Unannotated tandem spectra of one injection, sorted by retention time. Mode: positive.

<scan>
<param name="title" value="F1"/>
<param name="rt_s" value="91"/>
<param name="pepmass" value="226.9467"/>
<mzs>158.9640 139.0529 107.0829 186.1270 110.0043 124.0364 138.0539 180.1168 176.9752 96.0770 173.1290 115.0542 146.0954 168.0792 210.1642 97.0836 144.0542 182.9029 121.0773 138.9102 204.0429</mzs>
<intensities>100 16 12 11 10 10 9 9 8 7 7 6 6 6 6 5 5 4 4 4 3</intensities>
</scan>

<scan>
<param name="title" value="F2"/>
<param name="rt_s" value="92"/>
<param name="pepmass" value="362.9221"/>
<mzs>158.9641 226.9509 156.0023 175.0337 102.1264 146.0594 172.0355 177.9845 132.0798 203.0514 130.0637 188.0717 118.0621 229.0982 294.0328 142.0631 281.0920 230.9683 156.0825 332.1084 176.0364 130.0473 157.0079 165.0880 148.0729</mzs>
<intensities>100 21 20 18 9 8 7 6 5 4 4 4 3 3 3 3 3 3 2 2 2 2 2 2 2</intensities>
</scan>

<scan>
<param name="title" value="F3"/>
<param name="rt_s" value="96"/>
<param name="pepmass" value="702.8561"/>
<mzs>175.0336 479.1249 418.9924 327.0793 571.0351 176.0364 328.0844 480.1265 392.9677 395.0628 419.9973</mzs>
<intensities>100 17 15 10 8 5 4 4 4 2 2</intensities>
</scan>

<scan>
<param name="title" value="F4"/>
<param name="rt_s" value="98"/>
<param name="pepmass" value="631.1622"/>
<mzs>175.0340 479.1239 327.0792 176.0377 480.1265</mzs>
<intensities>100 17 11 7 3</intensities>
</scan>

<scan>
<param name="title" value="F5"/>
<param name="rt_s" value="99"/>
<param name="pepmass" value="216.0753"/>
<mzs>154.0648 171.0917 129.0690 146.0625 98.0588 156.0798 155.0704 144.0801 128.0607 172.0954 130.0664 143.0720 127.0538 145.0834 200.0719 118.0644 150.0663 99.0619 157.0821 158.0604 198.0548 182.0603 100.0371 115.0532 170.0825 172.0764 103.0532 131.0728 117.0691 188.0855 100.0198 126.0518</mzs>
<intensities>100 85 45 41 35 35 33 28 21 17 11 8 8 6 6 5 4 4 4 4 4 3 3 3 3 3 3 2 2 2 2 2</intensities>
</scan>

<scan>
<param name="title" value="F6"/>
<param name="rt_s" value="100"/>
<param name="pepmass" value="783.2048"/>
<mzs>175.0340 479.1234 327.0786 480.1287 176.0379 631.1672 328.0836</mzs>
<intensities>100 27 14 5 5 3 2</intensities>
</scan>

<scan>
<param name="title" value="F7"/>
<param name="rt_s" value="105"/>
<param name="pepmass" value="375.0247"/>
<mzs>313.0274 175.0344 289.1151 265.0268 124.0755 211.1423 207.0054 207.1115 219.0395 176.0342 110.0971 222.0214 126.0524 204.0591 140.0682 136.0738 217.0943 98.0703 130.0856 130.0655 195.1103 230.0819 190.0589 372.1612 146.0939 150.0491 179.1543 243.9701 168.0628 182.0778 134.9560 153.0637 199.9815 158.0602 208.0712 230.1082</mzs>
<intensities>100 83 50 41 38 35 32 29 29 28 28 28 28 27 27 26 24 22 22 22 22 21 21 21 20 20 20 20 19 19 19 19 19 18 18 18</intensities>
</scan>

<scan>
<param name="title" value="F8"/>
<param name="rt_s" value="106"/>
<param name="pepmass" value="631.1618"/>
<mzs>175.0346 479.1242 327.0801 302.0348 176.0371 480.1327 392.0296 353.0810 208.0688 209.0113 170.0783 325.0183 286.0387 330.0923 341.0224 377.1718 254.0040 310.0003 137.0870 226.0908 164.9222 330.0327 210.0192 250.0703 141.9178 150.0515 329.0796 291.1689 375.2413</mzs>
<intensities>100 17 10 6 5 4 4 3 3 3 3 3 3 3 3 3 3 3 2 2 2 2 2 2 2 2 2 2 2</intensities>
</scan>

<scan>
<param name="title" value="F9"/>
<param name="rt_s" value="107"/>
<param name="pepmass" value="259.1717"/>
<mzs>172.1082 98.0694 130.0857 200.1281 154.1223 128.0805 159.0916 242.1501 199.1442 112.0859 113.0591 115.0865 140.1060 114.1011 118.0638 125.0948 95.0589 173.1101 173.0941 201.1297 111.0540 256.1550 178.0320 95.0483 97.0758 160.0943 167.1177 197.1053 104.0512 243.1529 155.0799 149.1086 116.0692 127.0852 146.0600 138.0898</mzs>
<intensities>100 63 58 58 43 37 35 32 28 28 21 17 16 13 12 9 8 8 7 7 7 7 6 6 6 5 5 5 5 4 4 4 4 4 4 4</intensities>
</scan>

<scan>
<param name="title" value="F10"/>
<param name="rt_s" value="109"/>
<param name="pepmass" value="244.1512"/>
<mzs>185.1072 118.0644 186.1101 157.0758 227.1288 117.0557 103.0537 140.1059 210.1040 120.0794 158.0789 183.0919 98.0703 130.0642</mzs>
<intensities>100 15 14 14 9 5 4 3 3 3 3 2 2 2</intensities>
</scan>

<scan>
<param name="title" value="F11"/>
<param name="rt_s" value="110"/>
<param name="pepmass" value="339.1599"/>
<mzs>128.0811 202.0861 98.0693 177.1031 134.9555 134.0589 306.1917 111.0544 289.1650 172.1089 129.0838 158.0813 174.0913 106.0644 230.0826 132.0447 124.0734 205.0972 130.0848 105.0695 262.1024 221.1645 110.0693 247.1450 138.0561 189.1358 321.1496 118.0643 205.1699 249.1591 98.0954 96.0428 114.0543 219.1507 182.0777 138.0737</mzs>
<intensities>100 29 26 19 15 14 14 14 12 11 11 11 9 9 8 8 7 7 7 7 7 7 6 6 6 6 6 6 6 6 6 5 5 5 5 5</intensities>
</scan>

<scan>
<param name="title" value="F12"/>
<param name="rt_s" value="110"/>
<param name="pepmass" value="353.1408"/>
<mzs>130.0493 98.0702 186.0874 112.0389 142.0962 287.0348 188.1035 97.9672 195.1115 140.0159 122.0090 150.0901 178.0881 176.1062 164.1070 273.1216 205.0069 184.0068 152.0145 209.2018 113.9639 126.0536 208.0099 140.9993 153.0225 243.0429 140.1418 100.0744 174.0888 204.0590 339.1509 108.0424 128.0818 168.0109 95.0597 158.0276</mzs>
<intensities>100 67 57 29 26 19 18 16 14 12 12 11 11 10 10 9 9 9 9 8 8 8 7 7 7 7 7 6 6 6 6 6 6 6 6 6</intensities>
</scan>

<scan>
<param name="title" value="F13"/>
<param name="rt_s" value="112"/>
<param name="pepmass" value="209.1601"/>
<mzs>151.1225 136.0987 114.0889 120.0804 149.1065 154.0713 130.0864 124.0859 98.0602 118.0640 138.1288 164.0165 110.0597 206.1295 121.0746 117.0560 135.0901 168.0761 192.0497 178.0981 125.0701 169.0868 105.0442 147.0627 164.1078 95.0222 162.0916 111.0896 124.1108 96.0553 123.0903 187.1214 106.0632 122.0950 134.0594 151.0858</mzs>
<intensities>100 80 46 44 43 41 40 37 35 35 34 31 30 29 29 28 28 27 25 25 24 24 23 23 23 22 22 21 21 20 20 20 19 19 19 19</intensities>
</scan>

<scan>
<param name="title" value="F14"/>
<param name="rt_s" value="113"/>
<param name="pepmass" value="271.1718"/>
<mzs>98.0701 126.1018 184.1076 201.1349 239.1498 108.0547 127.1047 164.1071 140.0801 99.0764 154.0601 110.0600 130.0855 185.1118 112.0859 193.1344 253.1660 169.1089 100.0748 142.0957 139.0963 99.0899 187.1196 95.0583 225.1716 172.1075 144.0441 152.1052 212.1288 114.0538 96.0788 124.0834 150.0909</mzs>
<intensities>100 57 20 12 12 8 6 6 6 5 5 4 4 4 4 4 4 4 4 4 3 3 3 3 3 2 2 2 2 2 2 2 2</intensities>
</scan>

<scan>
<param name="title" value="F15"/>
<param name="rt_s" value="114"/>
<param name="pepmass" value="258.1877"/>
<mzs>154.1222 128.0812 98.0592 199.1442 125.0959 111.0543 112.0752 138.0912 155.1255 114.0908 196.1463 100.0750 189.0654 129.0842 110.0595 102.9291 108.0802 97.0636 129.0716 237.0701 144.0792 145.0763 120.0786 146.0956 99.0617 161.0718 149.1051 97.0741 130.0863 113.0631 108.0559 95.0221 198.1118 179.1173 124.0749 99.0907</mzs>
<intensities>100 67 50 27 19 13 11 9 8 6 6 6 6 5 5 4 4 4 4 4 4 4 4 4 3 3 3 3 3 3 3 3 3 3 3 3</intensities>
</scan>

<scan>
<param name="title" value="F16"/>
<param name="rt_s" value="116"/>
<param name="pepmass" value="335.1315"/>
<mzs>128.0811 276.0905 145.0310 156.0652 168.0653 117.0355 317.1272 258.0790 130.0500 232.1000 191.0372 98.0704 138.0638 216.0685 182.0818 114.0543 190.0527 172.0423 127.0209 177.1008 130.0852 277.0922 100.0381 205.0963 172.1088 96.0442 111.0542 198.0869 242.0613 98.0954 118.0646 166.0865 202.0875 169.0688 95.0226 178.1050</mzs>
<intensities>100 58 50 34 30 26 22 18 17 17 15 13 13 12 12 12 12 11 11 11 10 10 10 9 9 9 9 8 8 7 7 7 7 6 6 6</intensities>
</scan>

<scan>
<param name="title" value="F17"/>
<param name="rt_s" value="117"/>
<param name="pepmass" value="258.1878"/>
<mzs>154.1218 128.0811 98.0592 199.1442 125.0959 111.0544 199.1231 196.1449 224.1384 112.0745 155.1254 114.0911 129.0831 200.1266 108.0544 136.0745 100.0751 200.1474 158.0838 134.0588 126.0991 153.1402 117.0689 108.0785 198.1128 97.0640 124.0754 121.0761 170.0603 122.0948 172.0771 95.0232 99.0898 113.0582</mzs>
<intensities>100 64 52 27 19 13 11 7 7 6 5 4 4 4 4 4 4 4 3 3 3 3 3 3 3 2 2 2 2 2 2 2 2 2</intensities>
</scan>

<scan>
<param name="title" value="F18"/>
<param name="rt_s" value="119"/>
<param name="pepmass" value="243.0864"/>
<mzs>184.0425 166.0320 140.0527 98.0042 118.0641 120.0801 185.0446 171.0919 151.1227 108.0439 98.0696 117.0562 111.0535 99.0123 167.0361 95.0228 240.1016 106.0641 141.0545 130.0639 96.0414 134.0594 166.0647 110.0588 96.0794 222.0779 98.0964 95.0595 103.0528 100.0744 123.0093 139.1227 152.0700 95.0468 128.0482 132.0806</mzs>
<intensities>100 36 32 19 15 12 10 8 7 6 5 5 4 4 4 4 4 4 4 4 4 4 4 4 4 4 3 3 3 3 3 3 3 3 3 3</intensities>
</scan>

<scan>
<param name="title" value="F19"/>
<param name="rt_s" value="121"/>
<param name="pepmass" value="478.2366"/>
<mzs>478.2410 98.0703 182.0789 110.0590 250.0724 175.0345 339.0745 178.0860 251.0943 188.0718 263.1078 128.0709 246.0535 247.1067 208.0950 139.1237 243.0452 205.0901 230.1173 239.0842 280.1668 153.0717 235.1079 244.1327 122.0593 228.0518 268.0809 135.0531 195.0777 434.2508 476.1895 193.1330 268.0128 375.9785 290.1588 358.0794</mzs>
<intensities>100 64 64 55 45 35 34 33 31 31 31 29 28 28 25 25 25 23 23 23 23 22 22 22 22 22 22 21 21 21 21 21 20 20 19 19</intensities>
</scan>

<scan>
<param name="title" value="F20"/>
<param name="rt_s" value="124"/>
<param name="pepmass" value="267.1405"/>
<mzs>163.0866 98.0697 135.0910 97.9677 140.0807 164.0901 107.0594 134.0601 144.0433 100.0747 108.0543 126.1010 152.1076 108.0802 152.0142 128.0695 112.0850 115.0534 99.0748 101.0581 114.0913 211.0898 136.0928 212.1290 148.0507 105.0314 187.1187 225.1733 222.1357 96.0425 150.0884 138.9935 121.0278 106.0644 203.0857 99.0905</mzs>
<intensities>100 44 31 15 14 13 8 7 5 5 4 4 4 3 3 3 3 3 3 3 3 3 3 3 3 3 3 3 3 3 2 2 2 2 2 2</intensities>
</scan>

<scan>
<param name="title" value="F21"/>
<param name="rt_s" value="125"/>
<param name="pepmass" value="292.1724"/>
<mzs>98.0694 135.0902 243.1124 129.0691 214.0872 136.0740 115.0529 130.0859 120.0798 164.0936 96.0433 126.0552 176.1075 108.0436 186.0907 112.0871 114.0549 230.1371 98.0958 138.0912 124.0748 233.1280 289.1320 157.0655 180.0837 97.0279 115.0870 226.0875 106.0641 138.0538 211.1435 213.0663 200.0718 146.0611 198.0912 95.0228</mzs>
<intensities>100 89 88 73 69 66 64 63 62 61 59 57 57 55 52 51 49 47 45 40 40 38 37 36 36 35 35 35 34 32 32 32 32 31 31 31</intensities>
</scan>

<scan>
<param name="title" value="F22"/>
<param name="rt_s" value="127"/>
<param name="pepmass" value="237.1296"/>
<mzs>150.0910 177.1030 178.0867 167.1178 122.0959 192.1138 149.1062 219.1132 122.0593 121.0750 108.0793 118.0645 120.0799 179.0894 110.0587 209.1388 146.0596 191.1186 107.0596 151.0939 150.0529 135.0909 164.1185 106.0645 139.0607 98.0680 163.0871 220.1163 179.1180 190.0523 191.0817 149.0703 147.0901 151.1225 193.1172 103.0543</mzs>
<intensities>100 82 75 73 72 69 68 39 32 31 27 22 22 20 19 19 19 19 16 15 14 13 13 13 12 10 10 10 10 10 10 9 9 9 9 9</intensities>
</scan>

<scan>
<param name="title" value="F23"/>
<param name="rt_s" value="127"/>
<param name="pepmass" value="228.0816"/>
<mzs>136.0749 154.0857 182.0812 108.0435 108.0798 137.0780 128.0701 183.0843 155.0892 138.0901 110.0597 184.1113 126.0547 118.0643 210.0759 120.0797</mzs>
<intensities>100 85 64 18 10 8 7 6 6 4 4 4 3 3 3 2</intensities>
</scan>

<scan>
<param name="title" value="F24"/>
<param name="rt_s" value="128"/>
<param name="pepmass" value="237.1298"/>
<mzs>150.0907 178.0863 177.1026 122.0956 192.1128 149.1066 167.1185 108.0799 219.1130 120.0798 151.0952 106.0641 150.0547 164.1188 191.1169 146.0605 147.0911 110.0594 135.0909 209.1389 193.1168 121.0744 124.1104 179.0895 122.0599 132.0801 110.0947 190.0512 118.0633 107.0590 134.0965 96.0801 151.1221 117.0560 108.0544 194.1194</mzs>
<intensities>100 89 77 58 54 52 48 29 26 18 15 15 14 14 13 13 13 13 12 12 12 11 11 11 10 10 10 9 9 9 8 7 7 7 6 6</intensities>
</scan>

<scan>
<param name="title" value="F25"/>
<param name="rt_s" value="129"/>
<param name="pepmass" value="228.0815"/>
<mzs>136.0750 154.0859 182.0810 108.0435 108.0797 137.0784 155.0894 183.0844 110.0591 128.0704 138.0905 184.0608 109.0869 120.0436 118.0645 96.0429 126.0542 156.0650 210.0770</mzs>
<intensities>100 85 72 19 10 9 7 7 7 6 5 3 3 2 2 2 2 2 2</intensities>
</scan>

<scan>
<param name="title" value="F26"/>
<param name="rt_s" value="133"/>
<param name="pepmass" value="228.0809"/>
<mzs>136.0751 154.0858 182.0811 108.0435 108.0796 155.0886 137.0782 128.0699 183.0838 110.0590 138.0902 126.0540 118.0642 109.0859 126.0905</mzs>
<intensities>100 91 65 16 10 8 8 7 7 5 5 3 2 2 2</intensities>
</scan>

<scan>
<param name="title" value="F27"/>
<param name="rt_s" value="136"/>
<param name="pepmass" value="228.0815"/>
<mzs>136.0751 154.0856 182.0811 108.0435 137.0784 108.0799 155.0892 128.0697 183.0843 110.0590 138.0904 126.0539 126.0896</mzs>
<intensities>100 83 63 16 9 8 8 7 6 6 4 3 2</intensities>
</scan>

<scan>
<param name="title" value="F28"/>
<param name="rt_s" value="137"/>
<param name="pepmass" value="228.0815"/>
<mzs>136.0751 154.0856 182.0811 108.0432 108.0795 155.0885 128.0700 137.0782 183.0848 110.0592 138.0905 126.0545</mzs>
<intensities>100 84 64 17 10 9 9 8 7 5 3 2</intensities>
</scan>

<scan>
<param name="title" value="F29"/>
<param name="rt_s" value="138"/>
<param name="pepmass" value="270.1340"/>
<mzs>163.0868 98.0704 187.1185 211.0894 253.1121 112.0862 164.0899 140.0809 97.9676 152.0149 222.1346 225.1717 170.0922 239.1488 154.0609 212.1269 253.1655 108.0553 254.1500 135.0917 113.9634 128.0715 193.1327 100.0751 205.1073 131.0476 210.1601</mzs>
<intensities>100 17 15 13 12 12 11 10 8 6 6 6 5 5 5 5 4 4 3 3 3 3 3 2 2 2 2</intensities>
</scan>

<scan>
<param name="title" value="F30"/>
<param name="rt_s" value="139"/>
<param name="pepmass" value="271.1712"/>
<mzs>163.0865 98.0703 135.0912 187.1186 112.0856 164.0899 107.0596 100.0749 140.0814 170.0930 128.0699 225.1707 152.1071 103.0536 142.0862 212.1290 211.0900 110.0696 168.1387 108.0545 253.1111</mzs>
<intensities>100 33 21 14 12 10 10 7 6 5 5 4 3 3 3 3 3 2 2 2 2</intensities>
</scan>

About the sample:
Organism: Photorhabdus or Xenorhabdus
Instrument: impact
Preparation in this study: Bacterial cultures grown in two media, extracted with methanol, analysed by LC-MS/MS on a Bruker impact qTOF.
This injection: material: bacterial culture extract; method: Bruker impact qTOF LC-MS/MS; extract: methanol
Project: PhotoXeno Thai screen
